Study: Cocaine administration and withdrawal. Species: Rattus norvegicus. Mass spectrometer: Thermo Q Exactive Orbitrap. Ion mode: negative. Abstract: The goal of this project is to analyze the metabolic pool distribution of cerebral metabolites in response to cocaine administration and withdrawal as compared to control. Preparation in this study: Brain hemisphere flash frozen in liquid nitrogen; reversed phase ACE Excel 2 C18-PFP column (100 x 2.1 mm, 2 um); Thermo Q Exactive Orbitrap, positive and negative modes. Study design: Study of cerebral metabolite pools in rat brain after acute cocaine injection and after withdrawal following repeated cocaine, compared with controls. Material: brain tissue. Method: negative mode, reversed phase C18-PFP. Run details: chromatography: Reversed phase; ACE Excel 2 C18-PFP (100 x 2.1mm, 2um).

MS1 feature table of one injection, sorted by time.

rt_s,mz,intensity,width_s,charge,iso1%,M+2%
40,404.0,8.0e4,2,1,41,-
40,184.1,7.3e4,2,-,-,-
40,105.0,6.9e4,2,-,-,-
40,388.0,6.8e4,2,1,39,24
40,372.2,6.6e4,3,-,-,-
40,144.1,6.0e4,1,-,-,-
40,380.9,5.9e4,2,-,-,-
40,435.9,5.6e4,4,-,-,-
41,89.0,3.7e5,2,-,-,-
41,113.0,1.6e5,2,-,-,-
41,397.0,9.5e4,2,-,-,-
41,260.9,7.0e4,3,-,-,-
41,93.1,6.8e4,2,-,-,-
41,278.9,6.0e4,3,-,-,-
41,403.0,5.9e4,2,-,-,-
41,90.1,5.4e4,2,-,-,-
41,164.1,2.9e5,2,-,-,-
41,344.0,2.4e5,2,1,20,20
41,87.0,1.9e5,2,-,-,-
41,315.1,1.1e5,2,1,19,-
41,354.0,5.1e4,2,-,-,-
41,128.0,4.2e5,2,1,9,-
41,308.1,1.9e5,2,1,16,-
41,376.1,9.0e4,2,-,-,-
41,155.1,8.2e4,3,-,-,-
41,385.0,7.8e4,3,1,24,-
41,347.0,6.8e4,3,-,-,-
41,379.0,5.6e4,2,-,-,-
42,373.0,2.3e5,4,1,19,24
42,357.0,2.1e5,2,1,16,-
42,173.1,1.8e5,5,1,12,16
42,708.4,1.1e5,2,1,19,-
42,524.6,7.1e4,2,-,-,-
42,714.7,6.1e4,3,-,-,-
42,547.1,5.1e4,2,-,-,-
42,167.0,5.7e6,2,1,6,1
42,335.0,1.2e6,2,1,16,3
42,502.5,8.7e4,2,-,-,-
42,882.6,5.2e4,3,-,-,-
43,154.1,4.7e5,4,-,-,-
